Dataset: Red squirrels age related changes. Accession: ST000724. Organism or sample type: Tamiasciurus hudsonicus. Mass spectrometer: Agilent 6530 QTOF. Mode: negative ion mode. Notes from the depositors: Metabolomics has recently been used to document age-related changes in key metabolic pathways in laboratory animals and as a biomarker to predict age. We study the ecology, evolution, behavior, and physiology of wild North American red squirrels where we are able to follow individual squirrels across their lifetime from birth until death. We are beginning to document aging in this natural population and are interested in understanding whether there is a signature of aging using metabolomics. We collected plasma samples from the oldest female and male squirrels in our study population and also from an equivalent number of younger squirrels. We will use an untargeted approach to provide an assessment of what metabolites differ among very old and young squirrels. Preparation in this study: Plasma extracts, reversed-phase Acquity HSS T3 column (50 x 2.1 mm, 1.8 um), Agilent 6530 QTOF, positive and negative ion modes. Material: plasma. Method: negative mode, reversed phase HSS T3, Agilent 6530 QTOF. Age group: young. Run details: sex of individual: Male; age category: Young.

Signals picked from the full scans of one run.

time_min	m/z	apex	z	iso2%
14.12	987.495	2.2e3	1	22
14.13	551.205	2.9e3	1	51
14.13	183.102	9.0e3	1	-
14.14	157.087	1.1e4	1	-
14.14	431.227	6.0e3	1	-
14.18	377.182	4.8e3	1	-
14.19	523.219	5.6e3	1	-
14.20	491.228	5.1e3	1	-
14.21	273.170	6.7e3	1	-
14.23	231.160	5.8e3	1	-
14.23	320.153	4.8e3	1	9
14.23	527.250	3.2e3	1	25
14.23	387.198	2.0e3	-	-
14.24	320.154	4.3e3	1	10
14.27	499.291	4.2e3	1	-
14.28	386.136	3.9e3	-	-
14.28	269.140	2.4e3	1	-
14.29	427.160	5.8e3	1	-
14.29	417.132	2.1e3	-	-
14.34	213.113	4.4e3	1	-
14.34	479.228	2.9e3	-	-
14.34	225.112	2.8e3	1	-
14.35	246.153	8.8e3	1	7
14.36	711.284	1.1e4	1	11
14.36	344.146	8.1e3	2	-
14.36	271.154	1.9e3	-	-
14.37	525.257	4.7e3	1	-
14.38	351.217	2.1e3	-	-
14.39	425.168	2.4e3	-	-
14.41	685.271	6.5e3	1	-
14.42	387.184	3.3e3	1	-
14.43	363.201	3.5e3	-	-
14.43	521.238	6.0e3	1	-
14.43	229.144	2.1e3	1	-
14.43	529.264	2.0e3	-	-
14.45	433.207	3.9e3	1	-
14.45	578.234	1.9e3	-	-
14.46	578.237	2.0e3	-	-
14.47	493.244	1.1e4	1	12
14.48	173.118	3.8e3	1	-
14.48	525.246	2.9e3	1	-
14.48	491.229	1.9e3	1	-
14.48	514.284	1.2e4	1	16
14.48	273.170	2.7e3	1	-
14.49	178.977	2.3e3	-	-
14.50	263.069	7.5e3	1	-
14.50	387.201	4.8e3	1	-
14.53	187.133	1.9e3	-	-
14.53	415.192	2.0e3	1	-
14.55	507.224	1.3e4	1	-
14.55	660.303	2.3e3	1	19
14.56	505.209	3.6e3	1	-
14.58	377.197	1.4e4	1	-
14.58	523.223	2.8e3	1	-
14.60	347.185	3.2e3	1	-
14.60	433.208	2.8e3	-	-
14.62	183.102	8.6e3	1	-
14.62	527.250	8.2e3	1	-
14.62	491.229	2.7e3	1	-
14.63	207.051	2.1e3	-	-
14.64	297.132	2.6e3	-	-
14.66	539.250	4.3e3	1	16
14.67	667.334	4.5e3	1	-
14.67	363.203	4.1e3	1	-
14.67	419.193	2.3e3	1	-
14.68	329.148	2.2e3	-	-
14.68	659.293	1.9e3	-	-
14.68	415.184	2.7e3	1	-
14.70	479.228	3.2e3	1	-
14.70	359.137	2.9e3	-	-
14.72	414.168	3.7e3	-	-
14.73	215.128	2.5e3	-	-
14.74	179.056	2.1e3	-	-
14.75	399.195	2.6e3	1	56
14.76	409.222	2.8e3	1	-
14.76	180.973	2.5e3	-	-
14.77	527.249	7.6e3	-	-
14.78	445.190	9.8e3	1	12
14.80	221.082	1.2e4	1	3
14.81	387.202	7.0e3	1	-
14.81	529.262	2.8e3	-	-
14.81	508.227	2.0e3	-	-
14.82	481.208	1.2e4	1	-
14.82	219.106	2.3e3	-	-
14.82	221.946	2.1e3	-	-
14.83	451.198	1.2e4	1	10
14.83	345.156	3.8e3	-	-
14.84	579.243	3.3e3	1	-
14.84	441.177	2.3e3	1	-
14.87	491.229	7.8e3	1	-
14.88	547.218	2.7e3	1	28
14.88	653.354	6.9e3	1	12
14.89	575.216	2.3e3	-	-
14.91	215.869	2.0e3	-	-
14.92	363.201	2.1e3	-	-
14.93	259.190	3.1e3	-	-
14.93	227.129	2.3e3	-	-
14.97	528.253	2.6e3	-	-
14.97	273.169	2.2e3	1	-
14.97	549.247	2.1e3	1	45
14.98	467.193	1.1e4	1	8
14.98	415.182	3.6e3	1	-
15.00	294.137	2.1e3	-	-
15.01	205.090	3.5e3	1	-
15.02	265.191	3.0e3	1	-
15.03	253.144	3.4e3	1	-
15.03	225.113	6.7e3	-	-
15.04	429.197	4.0e3	1	22
15.04	181.123	2.2e3	-	-
15.04	163.112	2.1e3	-	-
15.05	383.116	9.3e3	1	-
15.07	251.091	9.0e3	1	-
15.07	345.157	5.1e3	1	-
15.08	197.118	6.4e3	1	-
15.08	241.061	4.1e3	1	-
15.08	237.110	3.7e3	-	-
15.08	481.243	3.4e3	1	-
15.08	339.994	2.3e3	-	-
15.09	525.245	7.2e3	1	-
15.10	423.150	4.2e3	1	-
15.10	185.109	2.1e3	-	-
15.10	175.022	2.0e3	-	-
15.11	505.208	3.5e3	1	-
15.12	226.144	4.5e3	-	-
15.12	451.196	2.4e3	1	-
15.13	573.207	2.2e3	1	-
15.13	581.258	6.4e3	1	12
15.13	571.230	3.0e3	-	-
15.14	433.233	4.1e3	-	-
15.15	361.200	5.2e3	1	-
15.16	525.260	3.8e3	-	-
15.17	365.195	3.5e3	-	-
15.17	251.096	3.0e3	-	-
15.17	491.229	2.5e3	1	-
15.17	435.236	1.9e3	1	-
15.18	673.307	7.3e3	1	14
15.18	493.244	6.2e3	1	19
15.18	273.170	4.6e3	1	-
15.18	427.195	6.3e3	1	-
15.18	164.836	2.4e3	-	-
15.18	351.217	2.3e3	-	-
15.18	595.345	2.1e3	1	-
15.19	160.841	7.8e3	-	-
15.19	162.839	6.9e3	-	-
15.19	401.215	6.1e3	1	-
15.20	345.167	6.9e3	1	-
15.20	358.007	3.5e3	1	-
15.20	542.226	2.1e3	-	-
15.21	197.807	1.4e4	-	-
15.21	195.811	1.1e4	-	-
15.21	255.822	9.9e3	-	-
15.21	348.044	8.3e3	-	-
15.21	512.219	7.5e3	-	-
15.21	543.259	6.8e3	1	-
15.21	549.264	6.6e3	1	-
15.21	199.804	6.6e3	-	-
15.21	727.395	5.4e3	1	15
15.21	329.070	4.6e3	1	17
15.21	185.154	4.2e3	1	-
15.21	259.816	3.6e3	-	-
15.21	149.133	3.2e3	-	-
15.21	387.992	3.1e3	-	-
15.21	232.151	2.9e3	-	-
15.21	979.528	2.5e3	1	19
15.21	352.016	2.0e3	1	-
15.21	575.321	1.9e3	1	-
15.22	167.144	1.4e4	1	-
15.22	733.413	1.0e4	1	-
15.22	415.194	6.6e3	1	-
15.22	483.267	5.9e3	1	-
15.22	191.860	4.3e3	-	-
15.22	449.997	3.6e3	1	70
15.22	193.856	3.3e3	-	-
15.22	548.188	3.0e3	-	-
15.22	329.161	2.8e3	-	-
15.22	319.040	2.1e3	-	-
15.23	414.021	3.7e3	-	-
15.23	350.044	3.1e3	-	-
15.23	497.245	2.5e3	-	-
15.23	355.086	2.4e3	-	-
15.23	257.819	9.4e3	-	-
15.23	298.135	8.0e3	-	-
15.23	325.133	5.6e3	-	-
15.23	539.238	4.7e3	1	50
15.24	529.264	2.3e3	-	-
15.25	329.165	3.2e3	-	-
15.26	359.102	4.7e3	-	-
15.26	275.150	4.2e3	1	-
15.26	374.067	2.9e3	1	-
15.27	577.232	2.5e3	-	-
15.28	221.117	4.9e3	-	-
15.28	365.124	3.9e3	-	-
15.28	187.134	3.3e3	-	-
15.28	417.195	2.7e3	-	-
15.30	441.178	4.6e3	1	-
15.31	193.088	3.8e3	-	-
15.32	360.239	6.7e3	-	-
15.33	523.226	5.8e3	1	-
15.33	178.977	2.1e3	-	-
15.34	205.840	4.0e3	-	-
15.36	329.161	8.1e3	1	-
15.37	419.209	4.0e3	-	-
15.37	363.055	2.4e3	-	-
15.38	271.155	3.1e3	1	-
15.38	180.973	2.1e3	-	-
15.41	313.156	2.7e3	1	-
15.41	317.165	2.1e3	-	-
15.41	397.178	2.0e3	-	-
15.42	207.051	1.9e3	-	-
15.43	255.159	2.2e3	-	-
15.43	363.215	2.1e3	1	-
15.43	215.869	2.3e3	-	-
15.44	409.223	9.8e3	1	9
15.44	399.194	8.3e3	1	43
15.44	214.144	3.5e3	-	-
15.44	199.134	2.0e3	-	-
15.45	387.202	2.1e3	1	-
15.46	226.145	5.9e3	-	-
15.46	673.307	5.2e3	1	12
15.46	214.145	2.8e3	-	-
15.46	219.846	2.3e3	1	-
15.46	227.140	2.0e3	-	-
15.48	689.303	1.0e4	1	-
15.48	511.172	3.4e3	-	-
15.49	521.202	8.1e3	1	-
15.49	510.250	6.9e3	-	-
15.49	525.247	2.1e3	1	-
15.50	269.140	2.9e3	-	-
15.50	907.433	2.7e3	1	19
15.51	427.198	5.0e3	-	-
15.51	589.189	2.2e3	-	-
15.53	251.094	2.3e3	-	-
15.54	215.129	3.6e3	-	-
15.55	305.160	1.0e4	1	6
15.55	271.155	5.6e3	1	11
15.58	575.221	1.9e3	-	-
15.59	581.258	3.8e3	1	17
15.59	221.096	2.4e3	1	48
15.60	391.212	1.2e4	1	29
15.60	381.187	6.8e3	1	33
15.60	243.077	5.6e3	1	34
15.60	309.984	2.4e3	-	-
15.60	531.330	2.1e3	1	-
15.61	253.106	1.2e4	1	-
15.61	571.246	2.9e3	-	-
15.61	371.243	2.6e3	1	-
15.61	268.040	2.3e3	-	-
15.62	241.107	2.5e3	-	-
15.62	311.982	2.0e3	-	-
15.63	201.148	2.2e3	-	-
15.64	229.144	1.4e4	1	-
15.64	387.203	3.7e3	-	-
15.65	359.187	9.4e3	-	-
15.65	217.144	4.1e3	1	-
15.67	523.254	6.4e3	1	39
15.68	360.190	2.4e3	-	-
15.68	451.199	2.9e3	-	-
15.69	451.195	2.9e3	1	-
15.69	535.252	2.3e3	1	-
15.70	467.192	2.1e3	1	-
15.71	227.129	6.1e3	1	-
15.71	507.225	3.4e3	1	-
15.72	533.235	3.1e3	-	-
15.73	547.219	1.1e4	1	-
15.73	391.198	6.3e3	-	-
15.73	271.155	3.9e3	1	-
15.74	357.155	3.0e3	-	-
15.75	441.177	1.4e4	1	10
15.75	453.213	1.4e4	1	8
15.75	499.291	3.1e3	1	-
15.75	673.306	2.7e3	1	-
15.78	401.216	8.1e3	1	-
15.78	183.102	5.5e3	1	-
15.78	527.252	2.8e3	1	27
15.78	461.238	2.5e3	1	-
15.78	671.292	2.4e3	1	-
15.79	313.120	5.3e3	1	-
15.79	387.201	5.0e3	-	-
15.79	415.195	3.8e3	1	25
15.82	428.201	2.1e3	-	-
15.83	411.238	4.2e3	1	-
15.83	533.239	6.2e3	1	-
15.83	207.836	3.9e3	-	-
15.83	497.273	2.3e3	1	-
15.84	403.201	2.1e3	1	-
15.84	293.142	1.9e3	-	-
15.85	317.161	1.0e4	1	5
15.85	429.198	9.4e3	1	12
15.87	493.243	2.4e3	1	-
15.87	405.212	2.1e3	-	-
15.88	345.159	2.3e3	1	-
15.89	275.092	3.8e3	1	-
15.90	272.168	8.2e3	1	-
15.90	530.279	3.3e3	-	-
15.90	233.121	2.9e3	-	-
15.92	253.144	1.4e4	1	-
15.92	535.252	5.8e3	1	-
15.93	273.078	2.4e3	-	-
15.94	521.212	2.0e3	-	-
15.95	309.082	2.7e3	-	-
15.97	687.286	6.6e3	1	-
15.97	685.272	4.4e3	1	-
15.98	229.144	6.1e3	1	-
15.99	689.302	8.6e3	1	15
15.99	242.176	7.5e3	-	-
15.99	309.075	3.3e3	-	-
15.99	377.218	2.9e3	1	-
16.00	341.162	2.3e3	1	-
16.02	533.238	3.5e3	1	-
16.02	361.201	2.4e3	1	-
16.03	331.155	3.8e3	1	-
16.03	321.095	3.0e3	-	-
16.03	445.189	2.9e3	1	-
16.03	517.280	2.5e3	1	-
16.03	412.271	2.4e3	-	-
16.04	243.077	1.4e4	1	39
16.04	221.095	1.2e4	1	35
16.04	139.112	7.4e3	1	-
16.04	268.041	5.5e3	1	-
16.04	310.989	4.4e3	-	-
16.04	315.076	3.7e3	-	-
16.04	424.155	3.3e3	1	-
16.04	601.333	3.2e3	1	-
16.04	451.185	2.5e3	1	-
16.04	595.314	2.1e3	1	-
16.05	329.161	1.2e4	1	-
16.05	436.156	8.5e3	1	11
16.05	461.215	3.1e3	1	-
16.05	395.213	3.1e3	-	-
16.05	199.133	2.6e3	1	-
16.05	455.199	2.5e3	-	-
16.05	330.040	2.3e3	1	-
16.06	167.107	1.1e4	1	-
16.06	309.983	7.7e3	-	-
16.06	311.981	5.2e3	-	-
16.07	507.224	9.2e3	1	-
16.07	491.196	3.2e3	1	-
16.07	312.987	2.9e3	-	-
16.09	271.188	3.7e3	-	-
16.10	263.071	4.7e3	-	-
16.11	413.214	4.5e3	1	-
16.11	309.078	3.4e3	-	-
16.14	401.217	6.5e3	1	-
16.14	525.240	2.9e3	1	-
16.15	545.203	9.6e3	1	13
16.16	415.197	2.5e3	-	-
16.17	479.232	2.3e3	1	-
16.18	293.151	3.9e3	-	-
16.19	325.166	2.5e3	-	-
16.19	611.185	2.5e3	1	32
16.19	382.039	1.9e3	-	-
16.19	377.217	3.8e3	1	-
16.19	601.224	2.1e3	-	-
16.20	565.263	3.6e3	1	-
16.21	515.281	4.1e3	1	-
16.22	323.116	2.2e3	-	-
16.24	323.119	2.6e3	1	-
16.25	493.245	3.4e3	1	-
16.26	507.226	7.7e3	1	-
16.26	346.259	2.6e3	-	-
16.27	345.226	2.8e3	-	-
16.28	241.144	2.7e3	1	-
16.28	389.218	2.0e3	1	-
16.29	401.218	1.3e4	1	6
16.31	207.836	4.2e3	-	-
16.31	651.338	2.7e3	-	-
16.34	205.840	4.1e3	-	-
16.34	413.183	4.2e3	1	-
16.34	559.289	2.2e3	-	-
16.34	331.191	1.9e3	1	-
16.35	527.272	3.7e3	1	46
16.36	463.254	3.9e3	1	-
16.36	523.254	2.3e3	-	-
16.37	344.149	2.3e3	2	-
16.38	689.302	9.1e3	1	-
16.38	671.292	3.2e3	1	-
16.38	571.217	2.1e3	1	-
16.39	509.247	8.8e3	1	-
16.39	775.678	5.8e3	1	-
16.39	335.144	2.1e3	2	-
16.40	257.175	3.4e3	1	-
16.40	415.221	2.2e3	-	-
16.40	229.144	2.1e3	1	-
16.41	453.212	2.0e3	1	-
16.42	491.228	3.9e3	-	-
16.44	429.210	3.9e3	-	-
16.44	647.307	2.7e3	1	-
16.47	496.270	2.9e3	-	-
16.49	493.244	1.0e4	1	-
16.49	363.216	2.9e3	-	-
16.50	555.154	4.9e3	1	20
16.50	591.205	4.1e3	-	-
16.50	469.208	2.4e3	1	-
16.51	513.190	8.3e3	1	35
16.51	933.446	7.4e3	1	23
16.51	585.186	2.4e3	-	-
16.51	554.146	2.1e3	-	-
16.51	653.352	1.9e3	1	-
16.52	535.255	2.1e3	1	-
16.54	415.198	1.0e4	-	-
